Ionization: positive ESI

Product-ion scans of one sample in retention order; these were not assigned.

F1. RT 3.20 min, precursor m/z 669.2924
{"peaks": {"113.964": 99.6, "131.974": 73.1, "209.937": 21.1, "211.930": 95.8, "229.941": 94.6, "241.121": 16.9, "257.124": 17.1, "259.135": 40.9, "277.148": 36.4, "278.149": 16.3, "300.162": 22.9, "375.111": 16.5, "380.118": 81.5, "381.122": 17.5, "398.131": 100.0, "399.135": 27.0, "401.288": 21.5, "403.137": 38.8}}

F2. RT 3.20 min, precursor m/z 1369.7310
{"peaks": {"136.922": 17.2, "154.932": 15.4, "172.943": 20.2, "190.953": 29.9, "208.963": 7.4, "323.120": 23.4, "341.131": 100.0, "342.130": 10.4, "359.142": 57.1, "360.145": 8.9, "439.097": 7.8, "491.306": 7.7, "509.320": 16.3, "527.328": 8.8, "589.277": 11.6, "607.282": 11.7, "757.464": 15.4, "775.473": 12.5}}

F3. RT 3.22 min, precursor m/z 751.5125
{"peaks": {"84.082": 4.8, "86.096": 3.8, "102.091": 42.8, "123.118": 6.3, "184.169": 11.5, "242.174": 4.5, "302.195": 15.2, "303.201": 3.5, "481.295": 3.0, "485.265": 3.1, "485.358": 100.0, "486.361": 32.8, "486.418": 4.0, "487.356": 3.5, "499.209": 3.3, "500.218": 3.8, "748.376": 5.3, "751.510": 8.5}}

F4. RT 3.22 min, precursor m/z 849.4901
{"peaks": {"202.109": 9.4, "217.050": 31.8, "235.074": 11.1, "277.086": 8.7, "295.097": 28.8, "436.190": 8.1, "453.215": 23.0, "541.315": 7.7, "564.293": 8.5, "566.311": 21.8, "581.317": 33.4, "582.324": 14.5, "583.336": 100.0, "584.338": 24.9, "585.348": 17.7, "585.370": 17.0, "586.353": 7.8, "807.999": 41.8}}

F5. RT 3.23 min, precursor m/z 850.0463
{"peaks": {"217.046": 9.4, "245.936": 11.1, "246.922": 8.8, "277.087": 7.0, "295.099": 11.6, "453.218": 10.6, "564.299": 7.8, "566.305": 11.1, "581.324": 27.7, "582.331": 6.6, "583.330": 30.4, "584.338": 14.3, "585.373": 26.8, "586.372": 9.8, "675.981": 14.1, "807.998": 100.0, "809.001": 6.9, "850.048": 5.6}}

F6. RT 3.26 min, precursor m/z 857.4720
{"peaks": {"136.075": 3.8, "164.070": 7.0, "211.123": 8.3, "225.138": 4.3, "239.153": 2.6, "269.129": 2.8, "283.143": 3.3, "343.165": 100.0, "344.168": 23.0, "345.170": 2.3, "466.235": 4.7, "467.237": 4.0, "591.319": 37.6, "592.321": 9.7, "593.323": 2.9}}

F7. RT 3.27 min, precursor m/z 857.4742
{"peaks": {"136.074": 3.6, "164.070": 4.3, "210.117": 2.4, "211.124": 5.2, "225.138": 3.4, "343.166": 100.0, "344.168": 20.5, "345.173": 2.6, "466.237": 5.7, "467.242": 3.7, "591.319": 55.6, "592.323": 17.3, "593.330": 2.1}}

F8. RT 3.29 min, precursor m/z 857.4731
{"peaks": {"136.074": 3.6, "164.073": 5.1, "180.101": 3.0, "210.119": 2.5, "225.142": 2.4, "269.130": 2.6, "283.141": 4.0, "307.138": 2.1, "311.127": 7.3, "343.166": 100.0, "344.168": 16.7, "466.224": 3.4, "468.250": 2.4, "591.321": 30.6, "592.320": 17.0}}

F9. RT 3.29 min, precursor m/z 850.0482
{"peaks": {"175.987": 8.5, "212.916": 4.4, "227.928": 5.1, "245.942": 15.4, "246.920": 5.2, "299.929": 4.0, "311.127": 6.8, "315.132": 4.8, "319.937": 6.5, "324.140": 7.5, "563.969": 6.4, "655.988": 4.3, "675.983": 13.9, "693.995": 4.9, "695.984": 8.4, "808.004": 100.0, "808.995": 15.1, "850.044": 5.3}}

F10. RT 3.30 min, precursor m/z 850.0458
{"peaks": {"125.091": 4.4, "155.982": 4.4, "232.916": 4.8, "236.963": 4.2, "245.936": 8.2, "246.920": 11.2, "248.920": 5.6, "319.934": 9.1, "324.146": 4.0, "328.971": 4.1, "543.968": 6.9, "655.967": 7.6, "675.974": 16.7, "676.031": 5.8, "693.983": 5.0, "808.002": 100.0, "808.986": 15.2, "850.044": 5.2}}

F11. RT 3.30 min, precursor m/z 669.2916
{"peaks": {"113.964": 100.0, "130.983": 11.0, "131.974": 56.3, "193.919": 10.6, "211.931": 62.0, "229.941": 49.0, "241.120": 10.8, "257.122": 23.4, "259.135": 26.6, "277.143": 32.3, "300.168": 13.8, "357.104": 12.2, "375.114": 35.0, "380.122": 33.1, "382.127": 13.4, "396.131": 11.6, "398.125": 52.7, "403.135": 38.0}}

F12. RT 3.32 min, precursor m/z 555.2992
{"peaks": {"120.956": 100.0, "138.969": 13.5, "141.054": 5.1, "160.116": 6.7, "186.103": 4.9, "191.078": 7.6, "207.108": 5.6, "210.184": 5.1, "219.114": 5.3, "234.082": 5.3, "255.039": 5.3, "273.096": 5.1, "277.215": 5.1, "289.143": 32.2, "295.227": 6.2, "315.122": 8.9, "442.224": 8.7, "514.308": 5.3}}

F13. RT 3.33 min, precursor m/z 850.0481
{"peaks": {"175.989": 4.3, "212.915": 7.1, "225.930": 4.8, "245.936": 7.6, "246.921": 4.0, "248.919": 5.4, "266.925": 4.3, "299.928": 4.0, "313.127": 4.3, "319.932": 4.7, "339.881": 4.0, "543.961": 6.4, "583.973": 5.7, "675.981": 15.3, "693.985": 7.9, "808.001": 100.0, "809.003": 27.4, "850.046": 8.1}}

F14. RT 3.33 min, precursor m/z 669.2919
{"peaks": {"111.970": 18.7, "113.963": 99.1, "131.974": 69.4, "193.922": 16.0, "209.937": 14.4, "211.931": 100.0, "213.929": 12.0, "229.941": 68.2, "259.136": 36.3, "277.150": 31.7, "300.159": 22.3, "362.114": 11.3, "375.112": 12.4, "380.115": 28.6, "398.131": 46.2, "401.135": 9.7, "403.134": 14.4, "404.143": 10.4}}

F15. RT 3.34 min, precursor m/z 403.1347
{"peaks": {"90.952": 16.1, "113.964": 53.8, "114.092": 14.6, "131.974": 100.0, "208.129": 18.1, "229.947": 40.7, "231.159": 17.1, "241.093": 14.1, "254.950": 14.6, "257.123": 15.1, "277.144": 15.6, "295.155": 15.1, "300.159": 28.6, "301.174": 18.6, "305.113": 16.1, "357.093": 19.1, "365.049": 15.1, "398.132": 14.6}}

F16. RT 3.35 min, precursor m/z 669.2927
{"peaks": {"90.947": 13.8, "113.963": 84.5, "129.979": 19.2, "131.973": 78.2, "193.919": 24.9, "211.931": 68.2, "229.941": 100.0, "241.127": 18.3, "259.133": 43.6, "277.146": 38.7, "282.150": 13.8, "300.166": 19.2, "362.110": 24.6, "375.115": 28.7, "380.120": 70.8, "396.134": 19.5, "398.130": 61.6, "403.129": 31.0}}

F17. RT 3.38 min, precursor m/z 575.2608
{"peaks": {"95.013": 26.1, "95.047": 18.7, "105.068": 24.1, "120.953": 19.9, "121.067": 22.0, "161.060": 29.9, "165.088": 21.2, "173.100": 20.8, "175.083": 26.1, "197.138": 19.9, "215.111": 23.2, "289.144": 94.6, "311.130": 100.0, "329.138": 19.5, "351.188": 19.9, "393.208": 19.1, "455.205": 21.6, "516.239": 16.6}}

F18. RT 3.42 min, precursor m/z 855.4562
{"peaks": {"311.127": 9.3, "332.174": 12.4, "333.183": 28.4, "346.192": 36.4, "347.192": 19.9, "348.203": 14.0, "392.201": 10.2, "404.192": 9.1, "405.200": 13.1, "406.210": 19.7, "421.235": 24.3, "450.199": 13.1, "464.220": 77.3, "465.226": 60.8, "466.230": 24.0, "589.305": 100.0, "590.310": 36.0, "809.001": 11.3}}

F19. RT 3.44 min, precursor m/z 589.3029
{"peaks": {"142.942": 15.6, "221.109": 25.4, "299.143": 16.5, "302.240": 15.2, "315.172": 18.8, "332.180": 17.0, "333.183": 26.8, "344.169": 14.7, "346.198": 79.0, "347.181": 16.5, "348.205": 21.4, "375.198": 19.6, "406.209": 21.4, "462.250": 15.2, "464.213": 64.3, "465.217": 30.8, "466.226": 21.0, "589.297": 100.0}}

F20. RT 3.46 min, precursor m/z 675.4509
{"peaks": {"119.084": 4.3, "133.100": 3.2, "145.101": 5.7, "147.117": 3.9, "159.116": 4.4, "199.148": 4.6, "213.164": 6.7, "227.179": 3.9, "239.179": 6.5, "245.153": 5.1, "254.203": 3.6, "337.254": 4.1, "355.264": 100.0, "356.267": 26.6, "357.268": 3.2, "373.274": 55.8, "374.278": 12.1, "391.282": 3.4}}

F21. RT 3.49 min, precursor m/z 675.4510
{"peaks": {"119.085": 4.1, "131.085": 4.2, "145.101": 5.0, "147.116": 4.1, "159.116": 4.7, "161.132": 4.0, "185.132": 4.3, "199.149": 5.1, "213.163": 9.4, "227.179": 5.0, "239.177": 7.1, "245.153": 5.3, "254.203": 4.3, "337.251": 5.0, "355.263": 100.0, "356.267": 24.6, "373.274": 50.2, "374.278": 11.3}}

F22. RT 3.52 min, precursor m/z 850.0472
{"peaks": {"175.989": 6.0, "185.952": 5.2, "245.937": 14.4, "246.920": 10.6, "247.930": 7.1, "248.916": 4.8, "299.927": 10.7, "317.936": 6.0, "451.952": 7.9, "543.964": 7.1, "563.970": 5.5, "583.377": 4.2, "583.969": 4.1, "655.982": 8.0, "675.988": 19.5, "693.989": 4.5, "808.000": 100.0, "809.003": 17.9}}

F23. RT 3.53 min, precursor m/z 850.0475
{"peaks": {"175.988": 6.1, "185.950": 5.4, "228.906": 4.4, "241.942": 4.0, "245.941": 14.8, "246.917": 8.5, "247.933": 4.9, "248.918": 4.2, "319.930": 8.8, "329.976": 4.1, "339.952": 4.4, "359.941": 4.0, "431.943": 6.4, "451.953": 4.4, "543.959": 7.4, "675.975": 8.2, "808.000": 100.0, "809.002": 17.3}}

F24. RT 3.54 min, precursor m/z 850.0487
{"peaks": {"167.940": 4.1, "212.916": 5.0, "227.926": 8.5, "243.938": 16.9, "245.937": 13.5, "246.917": 8.9, "290.933": 4.3, "299.925": 6.5, "311.131": 4.4, "451.955": 4.5, "543.961": 7.9, "563.971": 9.4, "655.960": 5.5, "675.976": 15.9, "693.995": 4.2, "807.998": 100.0, "809.002": 20.7, "850.053": 8.6}}

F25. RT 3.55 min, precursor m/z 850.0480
{"peaks": {"175.991": 7.0, "232.916": 5.9, "243.943": 3.8, "245.935": 10.0, "248.915": 5.9, "299.927": 5.8, "311.129": 4.5, "317.931": 3.7, "451.958": 5.4, "543.966": 4.9, "563.965": 10.0, "587.284": 7.6, "655.975": 8.0, "675.984": 8.7, "695.983": 4.0, "808.000": 100.0, "809.011": 16.7, "850.049": 5.5}}

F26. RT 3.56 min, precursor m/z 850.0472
{"peaks": {"175.987": 5.0, "183.955": 5.0, "212.913": 7.6, "236.962": 5.8, "243.943": 8.0, "245.936": 14.4, "246.923": 11.1, "299.141": 9.2, "299.933": 4.8, "319.932": 6.8, "411.938": 7.3, "431.943": 5.7, "449.963": 4.9, "563.979": 5.9, "587.288": 12.5, "675.979": 23.4, "807.997": 100.0, "809.008": 13.0}}

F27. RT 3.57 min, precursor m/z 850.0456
{"peaks": {"173.996": 3.8, "183.956": 3.7, "243.943": 6.6, "245.935": 24.8, "246.922": 10.8, "248.919": 6.6, "299.140": 9.8, "299.929": 4.7, "312.127": 4.7, "451.948": 4.2, "543.970": 11.3, "563.966": 6.3, "587.290": 8.5, "675.980": 8.4, "695.985": 4.6, "808.001": 100.0, "809.011": 18.0, "850.037": 6.8}}

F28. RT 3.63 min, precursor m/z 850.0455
{"peaks": {"244.926": 5.6, "297.122": 20.9, "298.121": 6.0, "299.137": 12.8, "299.951": 5.2, "311.122": 4.2, "319.930": 4.3, "451.950": 8.8, "543.960": 4.7, "563.955": 4.3, "583.262": 29.1, "584.258": 7.7, "587.291": 21.0, "675.980": 9.1, "808.002": 100.0, "809.005": 14.8, "810.015": 4.2, "850.038": 5.8}}

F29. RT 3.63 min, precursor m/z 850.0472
{"peaks": {"209.106": 4.0, "212.918": 3.4, "245.936": 10.5, "246.917": 3.1, "297.122": 24.0, "299.137": 9.4, "451.948": 4.2, "523.231": 3.4, "563.982": 4.4, "583.254": 87.7, "584.259": 31.3, "585.261": 5.8, "587.285": 13.5, "588.291": 4.0, "655.978": 3.3, "675.982": 10.1, "808.002": 100.0, "809.005": 21.1}}

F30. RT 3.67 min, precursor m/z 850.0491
{"peaks": {"225.929": 4.6, "227.925": 4.2, "245.938": 8.6, "246.922": 4.2, "247.926": 3.9, "248.918": 4.7, "266.925": 3.4, "297.126": 7.4, "299.134": 5.0, "523.955": 4.2, "543.956": 6.3, "563.969": 4.9, "583.253": 10.0, "675.984": 11.1, "676.987": 4.1, "808.003": 100.0, "809.006": 18.0, "850.059": 7.8}}
